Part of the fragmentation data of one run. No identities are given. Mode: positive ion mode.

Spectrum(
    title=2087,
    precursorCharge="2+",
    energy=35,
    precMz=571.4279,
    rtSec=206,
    Mz=[133.0853, 173.4619, 177.1116, 199.1246, 221.1378, 341.3408, 455.1442, 502.2669, 563.4182, 1111.3293],
    rel_int=[100, 50, 46, 31, 20, 16, 17, 17, 25, 16]
)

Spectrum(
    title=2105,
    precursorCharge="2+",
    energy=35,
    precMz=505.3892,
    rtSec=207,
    Mz=[133.0853, 173.4548, 173.4640, 177.1113, 199.1246, 221.1382, 362.2218, 385.3688, 619.2626, 635.3832],
    rel_int=[100, 31, 51, 47, 20, 33, 31, 16, 17, 19]
)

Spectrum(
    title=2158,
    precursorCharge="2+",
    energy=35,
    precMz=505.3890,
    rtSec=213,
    Mz=[133.0853, 147.3434, 147.3529, 147.3621, 173.4615, 177.1117, 202.0888, 547.3296, 608.5916, 952.9529],
    rel_int=[100, 21, 20, 28, 27, 53, 19, 24, 19, 18]
)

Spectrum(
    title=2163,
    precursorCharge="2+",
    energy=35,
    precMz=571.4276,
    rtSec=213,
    Mz=[117.0908, 133.0853, 173.4595, 177.1114, 221.1376, 409.2448, 428.7627, 563.4138, 829.5139, 861.6687],
    rel_int=[18, 100, 43, 33, 23, 19, 32, 16, 16, 17]
)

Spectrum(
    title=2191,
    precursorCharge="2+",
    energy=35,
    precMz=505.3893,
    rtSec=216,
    Mz=[133.0854, 136.0754, 173.4600, 177.1115, 199.1244, 221.1378, 362.2213, 362.7245, 503.3073, 652.4155],
    rel_int=[100, 24, 58, 59, 16, 41, 35, 16, 20, 17]
)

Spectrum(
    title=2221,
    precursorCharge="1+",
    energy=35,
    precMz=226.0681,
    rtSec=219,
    Mz=[117.9794, 119.0207, 194.9841, 195.9438, 226.0677],
    rel_int=[13, 12, 13, 11, 100]
)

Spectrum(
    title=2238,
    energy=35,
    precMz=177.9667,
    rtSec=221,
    Mz=[77.0370, 88.0211, 91.0538, 91.0781, 107.9075, 119.0485],
    rel_int=[21, 63, 100, 22, 24, 60]
)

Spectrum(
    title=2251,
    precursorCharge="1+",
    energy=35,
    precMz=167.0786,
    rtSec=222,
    Mz=[53.9535, 54.0854, 68.0491, 84.9594, 92.9525, 109.0527, 167.0791],
    rel_int=[34, 33, 100, 62, 31, 37, 67]
)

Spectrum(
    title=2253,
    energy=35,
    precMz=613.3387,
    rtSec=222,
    Mz=[78.0435, 86.0960, 89.0593, 256.7549, 369.2122, 564.4290, 613.3388],
    rel_int=[4, 5, 7, 5, 5, 5, 100]
)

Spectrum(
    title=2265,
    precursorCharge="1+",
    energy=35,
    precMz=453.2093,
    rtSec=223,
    Mz=[133.9137, 200.1664, 212.1374, 235.0300, 395.3617, 440.4928, 453.2094],
    rel_int=[11, 13, 14, 12, 20, 11, 100]
)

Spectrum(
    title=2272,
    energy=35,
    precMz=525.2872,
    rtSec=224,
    Mz=[89.0592, 133.0852, 140.0989, 184.0726, 199.1577, 318.1934, 359.9538, 430.0553, 525.2868],
    rel_int=[5, 5, 3, 7, 4, 4, 5, 4, 100]
)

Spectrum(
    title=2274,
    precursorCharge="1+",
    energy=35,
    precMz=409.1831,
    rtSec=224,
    Mz=[87.1212, 89.0592, 116.0249, 361.3369, 409.1823],
    rel_int=[9, 12, 13, 12, 100]
)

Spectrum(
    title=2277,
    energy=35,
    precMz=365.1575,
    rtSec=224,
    Mz=[93.5297, 94.7774, 133.9727, 140.7287, 151.2441, 165.9348, 173.4575, 173.4652, 365.1574],
    rel_int=[20, 23, 22, 24, 22, 22, 50, 45, 100]
)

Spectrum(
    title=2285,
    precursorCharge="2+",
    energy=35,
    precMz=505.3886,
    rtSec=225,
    Mz=[133.0853, 173.4640, 177.1114, 199.1246, 221.1376, 243.1501, 362.2216, 397.2446, 427.7234, 591.3560],
    rel_int=[100, 45, 39, 14, 30, 13, 33, 13, 14, 17]
)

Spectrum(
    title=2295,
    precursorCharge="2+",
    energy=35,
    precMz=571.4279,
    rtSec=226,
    Mz=[133.0853, 173.4601, 177.1114, 221.1375, 221.6385, 419.8110, 428.7620, 429.2635, 563.4125, 1073.9733],
    rel_int=[86, 100, 40, 20, 11, 14, 27, 13, 12, 12]
)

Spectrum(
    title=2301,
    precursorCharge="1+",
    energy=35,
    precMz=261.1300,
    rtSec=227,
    Mz=[56.7229, 60.3215, 65.4086, 103.7501, 105.2729, 117.6270, 130.8206, 173.4572, 173.4657, 261.1299],
    rel_int=[29, 27, 27, 26, 26, 24, 27, 80, 50, 100]
)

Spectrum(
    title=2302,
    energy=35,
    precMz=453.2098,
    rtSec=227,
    Mz=[76.9551, 89.0593, 90.9937, 165.9533, 266.1271, 401.1592],
    rel_int=[78, 87, 74, 100, 85, 93]
)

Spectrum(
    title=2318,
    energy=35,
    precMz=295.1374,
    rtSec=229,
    Mz=[61.9864, 74.0518, 81.0694, 84.9843, 91.8992, 119.1465, 130.8423, 295.1372],
    rel_int=[40, 45, 46, 44, 44, 50, 52, 100]
)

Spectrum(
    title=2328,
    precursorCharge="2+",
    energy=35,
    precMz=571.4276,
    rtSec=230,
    Mz=[133.0853, 147.3564, 147.3652, 173.4591, 177.1113, 199.1239, 221.1370, 371.4456, 821.3809, 949.7171],
    rel_int=[100, 24, 21, 41, 59, 22, 28, 19, 18, 23]
)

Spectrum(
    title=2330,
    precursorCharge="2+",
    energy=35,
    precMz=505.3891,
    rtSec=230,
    Mz=[133.0853, 136.0751, 173.4553, 173.4648, 177.1113, 195.1121, 221.1376, 223.1069, 362.2225, 447.2216],
    rel_int=[100, 78, 28, 53, 58, 50, 26, 51, 36, 24]
)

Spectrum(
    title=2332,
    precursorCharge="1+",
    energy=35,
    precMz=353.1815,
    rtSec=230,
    Mz=[70.0648, 78.0524, 129.8277, 187.1927, 192.0466, 197.1277, 249.9126, 276.2990, 277.2689, 353.1800],
    rel_int=[100, 35, 37, 33, 33, 60, 34, 40, 37, 57]
)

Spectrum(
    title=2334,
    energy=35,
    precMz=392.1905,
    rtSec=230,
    Mz=[124.8753, 126.9695, 145.0534, 152.9881, 158.8191, 208.1049, 347.1690, 374.1794, 379.4496, 392.1898],
    rel_int=[2, 2, 2, 2, 2, 3, 3, 7, 2, 100]
)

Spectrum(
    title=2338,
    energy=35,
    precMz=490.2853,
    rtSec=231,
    Mz=[89.0590, 133.0852, 147.8426, 328.8986, 461.6589],
    rel_int=[100, 88, 67, 66, 75]
)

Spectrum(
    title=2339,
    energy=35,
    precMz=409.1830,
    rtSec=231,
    Mz=[70.0040, 89.0594, 135.8607, 246.2608, 285.2654, 365.7960],
    rel_int=[72, 98, 88, 76, 79, 100]
)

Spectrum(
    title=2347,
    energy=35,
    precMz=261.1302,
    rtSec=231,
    Mz=[59.9747, 97.0871, 98.0669, 130.8680, 145.0983, 186.2081, 226.9160, 261.1300],
    rel_int=[34, 36, 34, 30, 33, 29, 30, 100]
)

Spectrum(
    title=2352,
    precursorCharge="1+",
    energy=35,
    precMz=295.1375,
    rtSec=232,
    Mz=[61.9589, 101.1225, 107.0142, 120.0805, 160.1326, 249.8675, 274.1315, 295.1366],
    rel_int=[39, 42, 37, 51, 53, 52, 43, 100]
)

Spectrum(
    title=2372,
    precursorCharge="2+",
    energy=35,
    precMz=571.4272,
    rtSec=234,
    Mz=[133.0854, 173.4627, 177.1116, 221.1377, 225.4107, 250.1129, 292.2350, 383.2277, 632.6801, 842.9393],
    rel_int=[100, 55, 31, 24, 23, 23, 29, 31, 24, 24]
)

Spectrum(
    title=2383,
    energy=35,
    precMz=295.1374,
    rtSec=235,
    Mz=[58.9631, 78.0198, 113.1037, 195.1435, 207.0005],
    rel_int=[95, 94, 92, 87, 100]
)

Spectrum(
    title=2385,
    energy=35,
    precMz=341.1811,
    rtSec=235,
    Mz=[72.0804, 97.8984, 124.0232, 129.1018, 201.0779, 304.7852, 317.1522],
    rel_int=[64, 71, 64, 100, 64, 71, 72]
)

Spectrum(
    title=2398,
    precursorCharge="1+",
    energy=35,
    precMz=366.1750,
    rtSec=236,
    Mz=[70.0647, 216.0502, 250.1158, 321.1527, 348.1639, 366.1743],
    rel_int=[2, 1, 3, 3, 4, 100]
)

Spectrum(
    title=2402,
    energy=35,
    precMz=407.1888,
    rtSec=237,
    Mz=[71.6237, 98.5023, 104.2480, 109.1953, 134.3924, 173.4621, 247.1664, 261.6562, 316.5299, 407.1900],
    rel_int=[15, 15, 17, 13, 13, 100, 15, 13, 16, 85]
)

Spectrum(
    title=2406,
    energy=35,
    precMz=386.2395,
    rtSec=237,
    Mz=[71.4114, 87.0438, 91.7868, 126.2423, 161.7038, 173.4566, 185.4267, 255.1685, 325.3288],
    rel_int=[51, 61, 42, 47, 46, 100, 54, 60, 84]
)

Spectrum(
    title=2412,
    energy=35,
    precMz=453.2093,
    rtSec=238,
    Mz=[66.9258, 74.9518, 120.1570, 121.9876, 149.8654, 150.9452, 336.8016],
    rel_int=[73, 71, 87, 80, 72, 86, 100]
)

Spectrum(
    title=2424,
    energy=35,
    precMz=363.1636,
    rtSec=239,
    Mz=[64.8857, 107.9195, 122.8548, 203.0410, 246.7627, 363.1634],
    rel_int=[9, 10, 9, 9, 11, 100]
)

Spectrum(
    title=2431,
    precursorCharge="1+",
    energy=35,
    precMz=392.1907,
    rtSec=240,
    Mz=[82.9222, 86.9167, 111.0532, 141.8604, 163.8062, 236.1369, 242.0747, 347.1682, 374.1782, 392.1900],
    rel_int=[2, 2, 2, 2, 1, 3, 2, 5, 5, 100]
)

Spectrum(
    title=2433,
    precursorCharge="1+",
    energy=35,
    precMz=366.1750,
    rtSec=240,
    Mz=[70.0650, 75.0612, 133.8423, 149.0845, 169.1324, 250.1155, 293.0515, 321.1517, 348.1641, 366.1743],
    rel_int=[2, 3, 2, 2, 3, 4, 2, 3, 7, 100]
)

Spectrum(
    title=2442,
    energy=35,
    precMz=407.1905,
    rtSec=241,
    Mz=[67.4211, 159.3167, 169.5294, 173.4622, 213.1505, 237.3789, 399.4268, 407.1897],
    rel_int=[10, 8, 10, 100, 11, 9, 9, 39]
)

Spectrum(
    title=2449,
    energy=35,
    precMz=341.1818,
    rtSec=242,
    Mz=[63.8932, 70.0648, 72.0804, 182.1789, 241.1932, 243.0642],
    rel_int=[72, 87, 100, 74, 67, 63]
)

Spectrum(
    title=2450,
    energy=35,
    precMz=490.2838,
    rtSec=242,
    Mz=[89.0594, 102.1025, 133.0853, 200.8460, 223.2004, 394.9010, 414.1206, 418.0966],
    rel_int=[100, 58, 70, 59, 57, 68, 53, 63]
)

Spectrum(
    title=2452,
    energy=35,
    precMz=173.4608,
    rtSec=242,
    Mz=[53.9279, 59.0018, 70.0649, 73.0895],
    rel_int=[54, 61, 100, 58]
)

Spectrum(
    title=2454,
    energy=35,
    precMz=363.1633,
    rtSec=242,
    Mz=[61.0301, 76.0951, 243.8279, 363.1635],
    rel_int=[33, 39, 43, 100]
)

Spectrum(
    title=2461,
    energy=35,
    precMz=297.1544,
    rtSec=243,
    Mz=[57.0014, 90.1047, 109.0651, 139.0677],
    rel_int=[84, 92, 100, 90]
)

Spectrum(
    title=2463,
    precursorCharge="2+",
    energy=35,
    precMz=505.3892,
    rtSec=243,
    Mz=[133.0854, 173.4585, 173.4680, 177.1112, 199.1243, 221.1380, 362.2217, 591.3540, 696.9089, 819.2099],
    rel_int=[80, 100, 24, 39, 12, 29, 45, 16, 15, 13]
)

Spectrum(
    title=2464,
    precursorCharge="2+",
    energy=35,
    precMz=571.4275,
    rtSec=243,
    Mz=[133.0853, 134.0889, 147.3561, 147.3654, 147.3756, 173.4587, 177.1113, 230.8945, 349.0708, 874.5002],
    rel_int=[100, 15, 26, 22, 19, 25, 42, 14, 14, 17]
)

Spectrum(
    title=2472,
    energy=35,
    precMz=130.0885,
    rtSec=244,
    Mz=[70.0648, 130.0858],
    rel_int=[100, 11]
)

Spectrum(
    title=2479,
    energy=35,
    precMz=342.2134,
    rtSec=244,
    Mz=[66.9947, 83.0432, 87.0436, 104.0369, 112.9196],
    rel_int=[77, 76, 100, 80, 85]
)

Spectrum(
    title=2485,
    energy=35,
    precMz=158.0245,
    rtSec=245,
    Mz=[94.0260, 98.0594],
    rel_int=[100, 19]
)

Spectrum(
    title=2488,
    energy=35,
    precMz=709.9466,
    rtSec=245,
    Mz=[87.0442, 89.0600, 102.1026, 105.0189, 133.0865, 147.9494, 177.1123, 418.5071, 566.1516, 624.5322],
    rel_int=[33, 100, 16, 16, 90, 14, 19, 13, 13, 14]
)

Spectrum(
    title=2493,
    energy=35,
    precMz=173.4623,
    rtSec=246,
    Mz=[51.9267, 59.9994, 70.0646, 116.0702],
    rel_int=[38, 33, 100, 43]
)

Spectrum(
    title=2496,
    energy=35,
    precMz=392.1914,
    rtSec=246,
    Mz=[77.1115, 89.0594, 117.0153, 119.0374, 120.0803, 149.0229, 232.9001, 299.8180, 318.9576, 392.1902],
    rel_int=[16, 21, 20, 19, 38, 28, 18, 21, 20, 100]
)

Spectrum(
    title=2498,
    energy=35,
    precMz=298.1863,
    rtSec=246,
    Mz=[87.0436, 193.7921, 263.1320, 281.9439],
    rel_int=[100, 59, 40, 47]
)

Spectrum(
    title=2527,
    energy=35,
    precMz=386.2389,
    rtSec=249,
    Mz=[66.0441, 71.0679, 75.0240, 86.9556, 121.9779, 145.0962, 243.1723, 287.2649, 306.1689, 330.0030],
    rel_int=[88, 88, 75, 87, 75, 98, 100, 91, 92, 82]
)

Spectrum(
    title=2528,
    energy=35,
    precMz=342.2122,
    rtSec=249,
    Mz=[87.0437, 92.1034, 194.8907, 208.7617, 339.3700],
    rel_int=[100, 82, 62, 73, 74]
)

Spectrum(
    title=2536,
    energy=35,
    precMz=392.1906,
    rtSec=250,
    Mz=[86.0595, 89.0591, 94.8720, 120.0804, 153.8420, 292.6800, 349.8214, 374.1797, 385.9790, 392.1903],
    rel_int=[11, 10, 9, 22, 9, 9, 9, 11, 10, 100]
)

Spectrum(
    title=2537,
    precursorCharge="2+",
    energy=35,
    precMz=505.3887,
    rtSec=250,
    Mz=[133.0853, 147.3531, 147.3634, 173.4640, 177.1115, 199.1246, 221.1375, 362.2212, 496.8712, 652.4106],
    rel_int=[100, 17, 19, 20, 52, 16, 20, 47, 18, 17]
)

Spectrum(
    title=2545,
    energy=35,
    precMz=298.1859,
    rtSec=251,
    Mz=[75.1102, 87.0436, 163.2083],
    rel_int=[37, 100, 44]
)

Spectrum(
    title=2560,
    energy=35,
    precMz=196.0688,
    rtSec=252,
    Mz=[150.0911, 196.0687],
    rel_int=[13, 100]
)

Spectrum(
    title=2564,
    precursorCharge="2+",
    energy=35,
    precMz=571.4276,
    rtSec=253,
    Mz=[133.0854, 173.4553, 173.4645, 177.1116, 221.1374, 221.6400, 258.8138, 341.3385, 560.8967, 950.7292],
    rel_int=[100, 24, 45, 40, 22, 19, 19, 15, 15, 16]
)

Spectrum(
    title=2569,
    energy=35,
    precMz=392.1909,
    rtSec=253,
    Mz=[89.0593, 118.9527, 120.0802, 211.9335, 278.9176, 346.0356, 347.7889, 365.3756, 367.2588, 392.1908],
    rel_int=[14, 13, 12, 13, 12, 13, 12, 13, 14, 100]
)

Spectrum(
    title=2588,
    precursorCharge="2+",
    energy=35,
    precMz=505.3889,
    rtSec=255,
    Mz=[133.0853, 173.4622, 177.1114, 192.4844, 221.1386, 243.1514, 297.5700, 362.2219, 390.3673, 430.4616],
    rel_int=[100, 79, 54, 14, 18, 14, 15, 44, 15, 16]
)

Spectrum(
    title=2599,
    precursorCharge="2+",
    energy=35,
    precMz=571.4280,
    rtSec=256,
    Mz=[133.0854, 173.4614, 173.4703, 177.1113, 203.1381, 221.1378, 265.1626, 563.9188, 724.4391, 905.6918],
    rel_int=[99, 100, 13, 48, 15, 22, 12, 22, 13, 17]
)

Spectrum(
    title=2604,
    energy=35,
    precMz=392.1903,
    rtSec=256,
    Mz=[65.5364, 65.6155, 82.1427, 89.8448, 94.4459, 106.8019, 114.5550, 173.4614, 227.4789, 392.1907],
    rel_int=[15, 16, 17, 14, 16, 15, 16, 39, 15, 100]
)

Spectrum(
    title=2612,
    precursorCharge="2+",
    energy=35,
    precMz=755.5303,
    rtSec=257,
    Mz=[133.0854, 173.4619, 177.1115, 178.5865, 221.1372, 283.1754, 319.3273, 524.5268, 748.0245, 1265.8268],
    rel_int=[68, 100, 27, 15, 16, 16, 16, 15, 17, 17]
)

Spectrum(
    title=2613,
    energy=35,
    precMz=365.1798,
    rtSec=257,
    Mz=[63.0647, 106.9483, 111.9292, 129.8484, 316.3242, 365.1795],
    rel_int=[6, 6, 5, 5, 6, 100]
)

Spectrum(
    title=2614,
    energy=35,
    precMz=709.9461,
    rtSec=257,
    Mz=[87.0441, 89.0599, 133.0863, 177.1126, 275.7304, 496.2724, 524.3683, 539.8480, 608.3971, 664.4597],
    rel_int=[22, 100, 66, 20, 12, 18, 13, 12, 13, 22]
)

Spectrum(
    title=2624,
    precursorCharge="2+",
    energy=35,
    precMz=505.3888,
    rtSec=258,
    Mz=[133.0853, 173.4588, 173.4663, 177.1117, 221.1377, 362.2216, 362.7227, 370.7367, 449.7748, 547.3294],
    rel_int=[100, 28, 21, 43, 25, 50, 30, 19, 21, 32]
)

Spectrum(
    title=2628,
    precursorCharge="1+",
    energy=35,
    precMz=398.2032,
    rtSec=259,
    Mz=[128.0702, 132.0646, 164.0835, 173.0913, 199.1075, 211.0123, 224.2100, 325.6942],
    rel_int=[100, 36, 35, 63, 44, 35, 33, 35]
)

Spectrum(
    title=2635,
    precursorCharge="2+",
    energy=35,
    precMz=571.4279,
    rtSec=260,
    Mz=[117.0906, 133.0853, 134.0887, 173.4539, 173.4637, 177.1115, 221.1375, 563.4133, 899.5209, 905.6940],
    rel_int=[14, 77, 22, 23, 100, 48, 34, 21, 15, 16]
)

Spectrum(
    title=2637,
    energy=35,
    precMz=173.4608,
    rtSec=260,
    Mz=[56.9980, 91.8633, 98.1241, 106.9768, 108.8568, 127.1571, 136.9289],
    rel_int=[87, 100, 82, 90, 86, 88, 94]
)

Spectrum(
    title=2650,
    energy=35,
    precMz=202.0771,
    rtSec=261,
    Mz=[70.0729, 76.0434, 78.0713, 78.9549, 81.9666, 87.9604, 156.1377, 166.1411, 184.1517, 202.0771],
    rel_int=[4, 3, 4, 3, 3, 4, 12, 4, 9, 100]
)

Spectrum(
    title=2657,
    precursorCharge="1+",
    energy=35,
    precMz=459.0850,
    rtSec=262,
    Mz=[83.0599, 100.0865, 162.0081, 162.9922, 180.0186, 197.9999, 203.0346, 249.0223, 278.0613, 279.0693],
    rel_int=[4, 100, 50, 6, 6, 3, 11, 2, 6, 31]
)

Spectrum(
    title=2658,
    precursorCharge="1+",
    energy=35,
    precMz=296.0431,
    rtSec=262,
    Mz=[116.0524, 135.9813, 179.9899, 198.0001, 207.9957, 221.0160, 267.0035],
    rel_int=[2, 5, 4, 100, 6, 14, 17]
)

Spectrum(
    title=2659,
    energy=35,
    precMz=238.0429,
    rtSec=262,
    Mz=[54.0129, 70.0647, 125.8900, 135.9812, 138.9922, 162.0083, 171.8477, 171.8569, 198.0003, 238.0429],
    rel_int=[12, 14, 13, 13, 59, 16, 12, 12, 100, 52]
)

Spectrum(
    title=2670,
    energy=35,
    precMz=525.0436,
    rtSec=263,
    Mz=[89.0593, 100.0865, 162.0082, 164.0064, 205.0328, 278.0617, 279.0692, 280.0593, 281.0672, 345.0294],
    rel_int=[4, 100, 16, 35, 3, 4, 10, 11, 42, 7]
)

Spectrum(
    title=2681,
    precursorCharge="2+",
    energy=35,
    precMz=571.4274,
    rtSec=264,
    Mz=[133.0854, 173.4548, 173.4639, 177.1116, 221.1384, 272.8454, 563.4137, 563.9167, 581.0980, 1003.7361],
    rel_int=[84, 26, 100, 33, 14, 14, 21, 17, 16, 15]
)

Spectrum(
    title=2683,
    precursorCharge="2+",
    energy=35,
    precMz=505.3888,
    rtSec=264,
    Mz=[100.0864, 102.0671, 133.0853, 173.4572, 173.4666, 177.1113, 199.1243, 221.1374, 503.3034, 635.3830],
    rel_int=[18, 13, 77, 100, 47, 41, 14, 20, 16, 17]
)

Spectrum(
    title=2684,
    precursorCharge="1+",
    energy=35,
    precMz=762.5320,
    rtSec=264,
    Mz=[89.0592, 100.0864, 174.9493, 181.1475, 226.2296, 263.7244, 317.9963, 489.8382, 490.7493, 651.4512],
    rel_int=[3, 100, 3, 3, 2, 3, 3, 4, 3, 3]
)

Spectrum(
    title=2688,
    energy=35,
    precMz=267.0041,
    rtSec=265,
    Mz=[128.9968, 134.8488, 149.1628, 169.7908, 198.0003],
    rel_int=[22, 18, 18, 17, 100]
)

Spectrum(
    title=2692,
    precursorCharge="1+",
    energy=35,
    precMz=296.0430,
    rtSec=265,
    Mz=[116.0525, 135.9815, 179.9898, 198.0003, 221.0162, 251.0631, 267.0037],
    rel_int=[3, 5, 2, 100, 34, 2, 14]
)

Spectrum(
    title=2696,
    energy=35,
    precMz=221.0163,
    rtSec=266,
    Mz=[62.9288, 76.0339, 116.0524, 135.9814, 198.0002, 207.9954, 221.0159],
    rel_int=[12, 3, 8, 16, 100, 7, 10]
)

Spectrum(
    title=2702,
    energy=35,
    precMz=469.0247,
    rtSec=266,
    Mz=[89.0593, 100.0865, 133.0857, 179.9900, 198.0002, 207.9960, 221.0163, 251.0634, 267.0038, 296.0428],
    rel_int=[6, 3, 4, 4, 100, 6, 15, 4, 63, 19]
)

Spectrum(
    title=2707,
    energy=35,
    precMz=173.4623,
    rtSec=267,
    Mz=[53.7905, 56.8573, 90.7724, 91.1640, 97.2256, 104.9754, 113.2231, 119.0862, 135.6134, 173.4652],
    rel_int=[16, 15, 17, 15, 16, 20, 16, 18, 16, 100]
)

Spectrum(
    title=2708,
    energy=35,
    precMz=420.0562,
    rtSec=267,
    Mz=[138.9922, 140.9904, 164.0063, 198.0007, 199.9983, 207.9960, 209.9939, 238.0427, 239.0328, 240.0407],
    rel_int=[25, 98, 22, 13, 51, 19, 98, 18, 31, 100]
)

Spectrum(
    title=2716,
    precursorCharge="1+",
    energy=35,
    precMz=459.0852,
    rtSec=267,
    Mz=[100.0865, 162.0082, 162.9921, 180.0187, 198.0000, 203.0347, 221.0164, 249.0225, 278.0616, 279.0694],
    rel_int=[100, 60, 8, 4, 4, 13, 4, 4, 5, 39]
)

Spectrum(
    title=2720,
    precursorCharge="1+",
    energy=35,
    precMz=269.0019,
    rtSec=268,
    Mz=[79.2812, 122.8242, 142.6884, 147.3375, 147.3464, 147.3566, 147.3657, 147.3759, 173.4617, 199.9985],
    rel_int=[26, 24, 23, 36, 39, 69, 54, 38, 68, 100]
)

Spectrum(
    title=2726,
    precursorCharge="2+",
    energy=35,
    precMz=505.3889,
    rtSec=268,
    Mz=[133.0854, 147.3484, 147.3575, 147.3676, 147.3779, 173.4622, 177.1112, 221.1376, 362.2216, 547.3299],
    rel_int=[100, 22, 23, 26, 18, 27, 49, 25, 39, 22]
)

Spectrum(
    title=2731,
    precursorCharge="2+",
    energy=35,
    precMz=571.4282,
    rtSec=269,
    Mz=[133.0854, 134.0886, 173.4637, 177.1116, 221.1375, 428.2600, 436.9309, 724.4314, 998.9951, 1130.2356],
    rel_int=[100, 18, 22, 44, 36, 16, 15, 16, 14, 15]
)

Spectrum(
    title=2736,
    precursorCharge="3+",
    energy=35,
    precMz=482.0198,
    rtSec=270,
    Mz=[138.9922, 162.0083, 173.4613, 184.0726, 198.0002, 207.9958, 237.0348, 238.0426, 267.0037, 283.1743],
    rel_int=[12, 8, 7, 10, 12, 65, 53, 100, 7, 16]
)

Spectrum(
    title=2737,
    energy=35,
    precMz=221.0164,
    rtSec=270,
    Mz=[62.9287, 68.9674, 95.8967, 125.0550, 135.9813, 179.9901, 190.9735, 198.0002, 221.0162],
    rel_int=[14, 5, 5, 5, 12, 5, 5, 100, 11]
)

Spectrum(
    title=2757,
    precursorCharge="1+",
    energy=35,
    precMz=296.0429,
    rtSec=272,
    Mz=[116.0522, 135.9812, 179.9893, 198.0002, 221.0162, 251.0634, 267.0039],
    rel_int=[2, 5, 4, 100, 37, 3, 13]
)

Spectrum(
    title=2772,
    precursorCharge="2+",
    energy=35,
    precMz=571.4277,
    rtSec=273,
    Mz=[117.0903, 133.0853, 147.3589, 147.3787, 173.4568, 173.4649, 177.1112, 221.1380, 361.5686, 563.4174],
    rel_int=[19, 100, 24, 17, 23, 27, 30, 35, 16, 33]
)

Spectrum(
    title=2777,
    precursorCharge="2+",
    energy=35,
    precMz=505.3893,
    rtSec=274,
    Mz=[133.0854, 155.0989, 173.4614, 177.1114, 221.1378, 306.1482, 362.2221, 445.6041, 459.2798, 547.3322],
    rel_int=[100, 18, 47, 58, 33, 14, 49, 15, 20, 22]
)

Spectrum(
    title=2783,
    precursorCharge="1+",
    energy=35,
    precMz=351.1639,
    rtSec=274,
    Mz=[60.0552, 72.9173, 81.8849, 90.0140, 91.0534, 220.7813, 306.1159, 351.1635],
    rel_int=[6, 5, 6, 5, 5, 6, 6, 100]
)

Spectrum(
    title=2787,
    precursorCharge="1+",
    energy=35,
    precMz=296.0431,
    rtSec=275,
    Mz=[58.9510, 70.0648, 99.9805, 135.9816, 161.9939, 198.0002, 207.9956, 221.0162, 267.0038, 268.7473],
    rel_int=[5, 5, 4, 6, 5, 100, 6, 12, 18, 4]
)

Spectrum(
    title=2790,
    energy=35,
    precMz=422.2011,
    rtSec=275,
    Mz=[141.8423, 143.1235, 154.1005, 195.1227, 205.2555, 240.0412, 378.1741, 422.2006],
    rel_int=[4, 5, 4, 4, 4, 4, 7, 100]
)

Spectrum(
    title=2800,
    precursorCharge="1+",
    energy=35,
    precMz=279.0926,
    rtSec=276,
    Mz=[59.9901, 109.8835, 149.0873, 200.1249, 203.8589],
    rel_int=[74, 80, 100, 76, 78]
)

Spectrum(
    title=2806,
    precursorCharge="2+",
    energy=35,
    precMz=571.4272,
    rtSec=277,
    Mz=[133.0852, 173.4564, 173.4657, 177.1114, 199.1250, 221.1374, 353.5855, 428.7618, 486.2936, 563.4160],
    rel_int=[100, 33, 31, 51, 24, 26, 17, 18, 18, 23]
)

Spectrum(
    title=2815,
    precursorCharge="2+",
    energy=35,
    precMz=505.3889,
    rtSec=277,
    Mz=[133.0854, 173.4586, 177.1116, 220.8916, 221.1378, 284.0905, 362.2217, 503.3040, 653.1245, 731.0555],
    rel_int=[100, 28, 59, 16, 25, 17, 38, 18, 17, 17]
)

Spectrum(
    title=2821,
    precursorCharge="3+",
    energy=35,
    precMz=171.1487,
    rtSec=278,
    Mz=[72.0804, 74.0962, 113.1069, 114.0547, 119.7655, 147.7227, 173.1278, 173.4620, 217.0713, 339.3790],
    rel_int=[54, 13, 30, 15, 10, 9, 100, 24, 10, 10]
)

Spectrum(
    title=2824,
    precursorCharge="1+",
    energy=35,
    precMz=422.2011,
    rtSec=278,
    Mz=[89.0593, 197.1019, 240.8167, 247.8519, 250.9987, 268.0605, 325.3531, 378.1747, 404.1897, 422.2001],
    rel_int=[3, 3, 3, 3, 3, 3, 3, 7, 5, 100]
)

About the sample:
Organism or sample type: Homo sapiens
Mass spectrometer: Obitrap ID-X Tribrid
Sample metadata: time: 2-10 days (fresh, pre-placement); clinical group: deceased body donor; method: HILIC, positive ESI, metabolomics; material: tibial bone; decomposition stage: Fresh
Project: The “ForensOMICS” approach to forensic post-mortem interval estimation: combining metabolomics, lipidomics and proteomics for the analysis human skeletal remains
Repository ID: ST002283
